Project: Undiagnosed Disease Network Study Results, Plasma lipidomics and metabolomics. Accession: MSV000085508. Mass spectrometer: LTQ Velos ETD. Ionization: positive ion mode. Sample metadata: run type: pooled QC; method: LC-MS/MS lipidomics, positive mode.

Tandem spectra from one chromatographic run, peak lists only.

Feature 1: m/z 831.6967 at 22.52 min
m/e	abundance
184.083	1000
813.810	89

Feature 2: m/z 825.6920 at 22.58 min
m/e	abundance
184.043	1000
185.047	86
510.511	13
641.620	21
642.576	34
764.647	24
765.638	194
766.599	251
795.493	30
796.409	60
807.672	99

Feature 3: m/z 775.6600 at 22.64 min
m/e	abundance
184.076	1000
185.021	198
186.022	40
198.065	37
756.725	165
757.721	81

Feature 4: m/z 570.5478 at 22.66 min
m/e	abundance
121.137	45
123.128	53
125.169	26
135.164	103
136.164	19
137.171	55
144.179	16
149.181	66
151.157	36
153.177	15
163.199	26
177.184	15
207.253	57
215.257	16
225.227	535
243.269	18
272.332	1000
283.286	31
297.315	19
299.273	446
310.372	20
311.369	30
328.365	172
330.379	13
496.586	95
514.592	22
552.559	26
553.483	75

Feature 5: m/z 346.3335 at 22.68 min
m/e	abundance
79.069	36
88.095	30
97.122	130
98.078	86
99.121	53
100.121	34
101.133	34
107.131	56
109.119	43
111.151	74
113.152	49
121.112	200
122.103	42
125.055	45
135.072	243
136.084	37
139.142	27
144.129	34
149.085	134
153.127	29
158.190	78
163.190	48
164.177	29
254.257	600
271.338	187
272.299	1000
328.329	83
329.279	35

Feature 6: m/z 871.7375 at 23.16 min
m/e	abundance
317.348	18
444.315	27
516.412	19
537.309	28
538.223	22
556.412	40
573.294	31
624.511	16
632.563	27
633.443	134
679.520	28
686.707	42
687.563	32
688.557	1000
689.618	46
701.443	39
798.144	20
812.499	774
813.680	231
829.743	18
835.838	17
836.764	52
840.269	30
843.266	21
852.910	56
853.831	170
854.942	25
871.741	591

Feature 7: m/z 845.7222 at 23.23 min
m/e	abundance
104.107	118
125.138	20
153.010	19
184.074	1000
185.078	66
186.078	37
239.199	18
264.269	72
265.270	27
369.981	35
371.057	20
430.295	18
491.302	29
492.294	57
492.802	19
493.246	18
520.831	92
521.334	117
521.832	115
522.333	36
612.610	174
613.615	95
626.576	25
630.621	37
638.376	23
639.366	34
798.098	31
798.614	19

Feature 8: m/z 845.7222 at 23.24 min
m/e	abundance
184.082	127
521.846	47
522.466	28
530.248	229
531.197	175
607.496	71
612.752	53
613.725	22
630.688	298
631.777	171
632.742	29
637.476	23
662.561	57
753.848	48
754.772	43
786.605	50
806.643	26
807.577	92
809.693	45
810.777	24
813.922	33
815.055	38
816.046	246
816.760	108
827.837	201
836.531	1000
837.240	280
837.960	39

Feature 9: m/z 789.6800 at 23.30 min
m/e	abundance
184.097	1000
185.062	210
186.056	46
770.810	148
771.787	116

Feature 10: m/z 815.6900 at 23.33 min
m/e	abundance
184.066	1000
185.058	262
186.039	105
797.654	316
798.326	10

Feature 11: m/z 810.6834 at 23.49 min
m/e	abundance
104.107	15
125.000	28
146.982	169
184.074	1000
185.077	35
198.089	18
244.770	11
262.254	33
263.258	31
264.270	87
278.285	31
282.279	13
283.263	35
311.292	13
321.677	11
375.741	11
586.599	18
587.593	19
604.600	16
626.585	599
627.590	725
750.578	214
751.582	335

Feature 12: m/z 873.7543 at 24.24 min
m/e	abundance
590.634	144
599.616	151
600.699	113
615.539	73
633.598	58
635.554	541
682.597	69
688.872	217
690.447	614
705.709	62
749.667	61
755.967	60
799.936	83
801.821	66
813.748	273
814.731	394
815.843	162
828.784	61
836.562	78
837.789	923
838.888	438
843.956	113
844.971	190
854.046	149
855.219	351
855.915	1000
856.816	382
864.423	82

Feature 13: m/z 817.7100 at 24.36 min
m/e	abundance
125.000	38
184.074	1000
185.077	198
186.078	71

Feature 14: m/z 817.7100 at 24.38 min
m/e	abundance
184.078	1000
185.053	252
186.049	86
533.421	12
629.640	10
671.706	13
693.761	25
757.609	25
798.890	31
799.766	312

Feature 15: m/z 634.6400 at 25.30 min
m/e	abundance
95.086	15
109.101	13
121.102	12
135.117	11
252.270	106
253.273	123
254.276	36
264.269	793
265.273	1000
266.276	272
282.280	199
283.283	244
284.286	73
368.390	80
369.393	40
370.396	20
615.629	23
616.639	151
634.646	52

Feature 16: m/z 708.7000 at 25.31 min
m/e	abundance
309.344	35
311.329	58
409.335	37
411.318	72
433.273	45
452.493	57
463.222	31
521.334	30
534.405	39
562.067	61
578.371	47
623.465	66
632.682	682
647.801	44
648.668	64
649.507	42
650.591	1000
651.453	54
652.539	30
655.014	29
663.426	367
665.303	43
672.648	87
673.646	64
681.749	48
689.446	80
690.629	716
691.529	258

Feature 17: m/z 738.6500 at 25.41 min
m/e	abundance
257.101	16
263.269	23
264.231	29
437.429	19
438.494	46
439.466	447
440.445	1000
441.433	753
463.436	23
464.462	55
465.470	63
466.441	20
491.497	37
492.485	103
493.466	122
519.580	255
520.547	783
521.511	992
547.659	23
548.532	78
549.533	123
576.559	41
577.596	93
702.648	16
703.697	57
719.982	21
720.813	78
721.725	169

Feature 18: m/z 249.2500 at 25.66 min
m/e	abundance
118.101	307
132.119	1000
161.056	11
189.121	28
191.171	15
203.053	15
207.138	16
231.159	138
232.201	15

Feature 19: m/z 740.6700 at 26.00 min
m/e	abundance
439.426	130
440.440	290
441.415	225
465.525	15
466.473	45
467.481	52
468.510	24
469.478	20
493.480	12
494.499	54
495.494	65
496.521	10
497.493	13
521.566	76
522.540	278
523.515	360
549.635	11
550.598	44
551.589	56
578.576	16
579.619	30
686.809	10
704.754	109
722.799	1000
723.670	127
740.674	38

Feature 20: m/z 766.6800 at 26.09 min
m/e	abundance
264.273	26
465.408	83
466.459	222
467.435	609
468.455	1000
469.439	840
491.458	98
492.483	297
493.448	300
494.441	35
495.520	29
519.557	122
520.480	389
521.492	435
522.287	41
523.529	22
547.558	81
548.551	281
549.528	431
575.537	62
576.567	240
577.559	339
604.643	36
605.565	63
706.644	31
731.775	68
748.768	117
749.675	373

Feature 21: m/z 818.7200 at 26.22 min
m/e	abundance
517.493	21
518.526	60
519.526	128
520.528	221
521.517	235
522.508	79
523.479	70
546.515	15
547.598	16
562.627	12
572.521	10
573.537	15
599.582	39
600.573	173
601.573	258
602.527	13
603.544	13
783.765	89
800.994	114
801.793	1000

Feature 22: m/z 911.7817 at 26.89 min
m/e	abundance
291.266	15
563.537	9
588.616	25
589.543	30
590.604	8
599.652	7
601.599	8
603.605	34
612.656	9
613.555	14
614.567	8
625.690	9
628.895	7
629.574	10
631.569	6
637.741	7
651.645	14
652.581	7
655.556	15
851.779	10
875.848	9
876.737	8
892.907	21
893.890	107
894.844	68
911.775	1000

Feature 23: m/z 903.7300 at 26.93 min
m/e	abundance
598.618	24
599.644	36
600.634	76
601.683	21
602.678	34
619.726	182
620.734	367
621.805	647
622.674	1000
623.587	293
624.591	413
625.599	31

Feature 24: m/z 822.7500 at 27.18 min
m/e	abundance
520.678	11
521.589	310
522.557	1000
523.540	981
524.530	127
525.546	112
547.539	88
548.557	306
549.557	404
550.553	245
551.571	297
575.603	54
576.587	237
577.592	301
578.647	103
579.610	116
603.656	60
604.650	252
605.621	346
787.809	25
805.772	442

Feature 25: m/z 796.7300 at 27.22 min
m/e	abundance
493.514	14
494.520	40
495.507	405
496.476	1000
497.457	713
498.342	11
521.494	263
522.500	823
523.511	804
524.571	201
525.508	169
537.620	20
549.507	140
550.507	459
551.544	451
552.538	65
553.632	53
577.564	136
578.561	492
579.556	586
606.680	30
607.621	45
760.769	16
777.836	22
778.807	164
779.725	238

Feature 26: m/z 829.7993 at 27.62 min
m/e	abundance
523.556	410
524.498	45
570.596	1000
571.457	101
812.791	56

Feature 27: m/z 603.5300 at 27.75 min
m/e	abundance
135.172	62
163.199	45
165.208	23
175.198	24
177.221	29
245.273	44
246.265	38
247.272	101
248.273	27
263.291	114
264.277	100
265.283	425
266.287	108
319.319	141
320.314	165
321.300	89
322.318	28
337.336	29
338.336	25
339.331	122
340.306	71
510.533	46
528.549	142
529.530	70
546.525	158
547.544	46
584.559	43
603.531	1000

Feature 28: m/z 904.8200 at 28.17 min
m/e	abundance
603.645	377
604.566	1000
605.465	618
606.426	13
630.592	13
869.873	13
886.824	113
887.825	188

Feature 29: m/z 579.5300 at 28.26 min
m/e	abundance
149.167	107
179.192	30
239.283	647
240.301	404
247.308	232
265.315	1000
266.319	997
267.300	143
313.359	183
314.339	214
321.346	145
322.345	188
323.352	39
504.578	181
522.666	41

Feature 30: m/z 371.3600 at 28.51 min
m/e	abundance
135.110	301
136.105	201
147.138	296
148.161	241
149.155	247
161.151	304
162.147	285
175.208	241
176.181	271
190.179	239
203.204	240
204.194	323
215.204	278
216.181	432
220.238	204
230.210	333
234.248	312
243.243	433
244.223	1000
245.232	261
257.204	224
258.249	581
259.279	308
260.249	551
274.252	431
288.282	485
314.306	208
371.361	365

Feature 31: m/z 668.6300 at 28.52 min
m/e	abundance
229.240	11
230.265	10
243.188	18
282.204	12
283.335	382
293.264	12
311.346	365
312.386	13
358.379	16
369.441	537
370.346	1000
371.354	832
386.374	16
404.273	12
501.398	10
530.461	14
553.289	11
563.463	17
581.558	17
608.420	11
610.569	15
632.688	14
650.666	211
651.598	130
659.647	21
660.454	12

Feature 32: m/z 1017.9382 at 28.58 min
m/e	abundance
233.267	12
243.236	21
257.206	17
259.249	20
273.278	16
287.273	23
341.384	10
367.379	13
369.333	1000
370.010	32
493.462	88
565.489	77
633.602	10
635.565	15
647.618	292
649.607	622
661.636	24
687.674	17
701.770	11
715.758	14
729.682	49
735.795	12
737.687	39
741.618	20

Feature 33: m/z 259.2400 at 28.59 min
m/e	abundance
57.027	15
95.104	149
96.935	15
105.104	67
107.124	103
109.109	155
119.098	176
121.154	98
123.088	71
133.099	476
135.174	183
136.138	31
137.093	68
147.126	786
148.074	38
149.126	262
161.136	348
162.183	52
163.189	254
165.198	59
175.154	324
177.183	241
189.170	364
203.221	1000
217.232	165
229.167	17
231.242	146
241.296	16

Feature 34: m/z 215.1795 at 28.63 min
m/e	abundance
59.000	12
81.083	73
93.112	56
105.101	279
119.113	591
123.119	44
131.136	139
131.909	20
133.070	793
145.125	472
155.083	18
157.123	15
159.195	1000
161.180	13
171.208	14
173.156	570
185.128	12
187.141	818
197.226	23

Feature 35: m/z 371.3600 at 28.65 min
m/e	abundance
135.106	302
136.171	303
147.129	309
148.125	314
149.162	292
150.168	248
161.183	385
163.160	251
175.147	243
176.198	311
189.191	239
190.199	327
204.205	419
215.182	287
216.190	451
220.238	266
230.209	289
234.275	406
243.263	414
244.247	1000
245.300	375
257.249	236
258.223	587
259.263	457
260.277	698
274.285	476
288.317	458
289.284	284

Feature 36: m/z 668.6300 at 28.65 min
m/e	abundance
129.954	51
152.082	45
162.196	50
227.213	53
248.026	50
283.264	1000
311.295	976
532.698	61
586.894	50
588.057	73
600.015	55
650.657	71
662.831	53
668.621	771

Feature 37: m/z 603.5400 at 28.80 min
m/e	abundance
135.093	93
137.123	21
139.092	11
149.133	92
151.192	37
153.182	19
163.125	46
165.148	39
167.199	11
177.149	32
181.201	11
191.170	21
209.230	13
245.207	22
247.237	233
263.260	46
265.250	1000
303.266	18
319.305	65
321.257	198
323.288	30
337.271	18
339.303	285
341.308	35
511.549	24
529.535	180
547.597	48
585.581	29

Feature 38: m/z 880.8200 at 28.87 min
m/e	abundance
551.569	93
552.623	20
577.638	265
578.677	815
579.633	1000
580.640	851
581.612	781
605.647	215
606.641	726
607.642	942
608.552	13
862.993	33
863.926	191

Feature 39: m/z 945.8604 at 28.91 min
m/e	abundance
575.580	97
576.509	122
602.674	59
603.504	264
604.568	345
620.762	66
623.541	89
645.600	513
646.606	567
647.669	187
648.659	130
657.603	67
658.729	57
663.562	80
665.683	85
671.694	148
672.712	201
860.132	71
860.847	179
884.757	104
885.814	343
887.487	70
909.704	73
910.782	107
927.166	136
927.855	279
928.863	400
945.853	1000

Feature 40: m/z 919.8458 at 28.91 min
m/e	abundance
577.688	22
578.654	57
591.582	255
592.610	345
593.545	19
603.631	193
604.619	368
605.713	47
606.696	96
617.667	52
618.655	103
619.645	572
620.652	1000
621.747	26
622.656	31
631.642	185
632.664	359
637.640	20
639.672	18
645.740	42
646.801	74
663.702	30
859.739	45
861.993	21
884.922	25
901.612	78
902.327	51
902.949	241

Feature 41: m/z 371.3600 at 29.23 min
m/e	abundance
190.243	307
201.257	162
205.258	171
215.235	285
217.255	147
220.281	288
229.237	199
230.276	317
234.287	340
243.276	494
244.276	1000
245.260	130
246.298	166
248.280	243
257.310	267
258.290	657
259.323	299
260.305	656
262.329	137
272.312	143
273.318	196
274.326	493
286.336	196
287.342	150
288.333	569
300.315	153
314.348	292
371.354	229

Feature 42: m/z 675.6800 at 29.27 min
m/e	abundance
305.252	880
306.234	1000
307.184	306
369.381	24
370.323	31
371.437	24
524.038	12
615.381	12
657.751	15
658.528	36

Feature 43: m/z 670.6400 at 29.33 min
m/e	abundance
283.315	458
284.344	198
285.259	95
303.327	214
311.344	237
312.386	165
313.388	93
369.406	174
370.441	419
371.387	262
383.467	44
397.399	62
453.456	58
464.942	40
467.397	45
481.495	43
523.506	56
532.325	62
541.427	43
594.496	42
610.523	97
611.301	86
612.629	131
634.606	61
635.376	134
642.406	50
652.595	1000
653.604	430

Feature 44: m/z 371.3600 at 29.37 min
m/e	abundance
135.119	355
136.119	224
147.159	323
148.154	289
161.157	337
162.160	332
175.181	228
176.216	314
189.208	258
190.211	342
203.187	274
205.231	244
215.210	223
216.214	463
220.226	220
230.234	302
234.287	373
243.246	391
244.250	1000
245.252	346
248.293	217
257.261	223
258.277	615
259.279	409
260.283	545
261.272	224
274.291	395
288.337	536

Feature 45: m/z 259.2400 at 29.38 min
m/e	abundance
57.057	14
69.054	21
91.089	16
97.129	30
105.081	75
119.111	151
123.131	100
133.129	389
133.934	13
135.096	156
137.169	80
147.113	863
148.191	53
149.142	278
151.191	104
161.144	364
163.177	349
175.153	484
176.153	59
179.179	41
185.190	25
187.222	13
188.189	14
201.214	18
203.152	1000
217.181	198
231.147	177
241.212	53

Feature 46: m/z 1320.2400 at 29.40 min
m/e	abundance
405.202	221
607.685	191
641.244	229
669.130	209
747.903	175
797.941	354
813.002	139
829.260	353
869.593	237
1057.003	271
1076.265	180
1089.696	148
1190.668	413
1220.270	135
1230.201	262
1234.875	155
1235.997	420
1260.098	229
1260.864	178
1266.847	274
1269.024	261
1276.285	214
1284.230	1000
1286.689	140
1289.604	286
1302.198	875
1306.034	141
1312.009	223

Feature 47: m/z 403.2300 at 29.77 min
m/e	abundance
273.138	16
283.274	1000
284.268	241
313.346	12
329.152	167
343.150	24
345.226	12
361.263	20
367.344	12
384.393	42
385.310	84
386.180	21

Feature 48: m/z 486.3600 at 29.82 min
m/e	abundance
101.059	656
104.992	775
106.050	784
133.085	786
150.833	602
159.067	693
160.042	574
186.187	532
255.233	849
281.141	840
290.932	622
309.845	651
311.293	1000
329.169	676
348.324	588
370.712	679
395.264	564
397.221	708

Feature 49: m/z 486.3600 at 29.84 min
m/e	abundance
209.093	34
283.202	53
311.265	47
319.217	29
343.145	26
354.311	73
356.269	28
396.291	31
398.327	90
399.298	1000
401.203	148
409.363	29
423.050	36
426.352	205
428.211	63
429.357	46
441.312	34
442.184	39
443.144	39
444.187	26
445.199	29
450.394	67
451.367	85
458.235	33
467.756	145
468.369	407
469.270	475
477.670	47

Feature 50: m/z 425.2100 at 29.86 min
m/e	abundance
123.022	52
181.126	36
195.024	41
237.049	56
239.193	41
251.133	33
267.167	47
281.141	66
293.117	35
295.100	114
309.184	37
311.147	37
321.104	34
323.167	45
337.158	104
343.169	54
351.100	75
365.167	1000
366.125	41
367.107	125
369.309	40
379.155	59
381.165	62
383.217	42
389.233	72
406.338	106
407.233	478
408.219	198

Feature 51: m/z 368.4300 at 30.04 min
m/e	abundance
187.062	44
237.080	60
252.980	49
280.084	61
281.228	70
287.055	208
292.292	53
307.228	199
308.139	360
309.153	258
310.111	134
311.140	115
324.198	73
326.219	102
327.091	364
332.327	73
333.218	69
350.184	1000
351.190	646
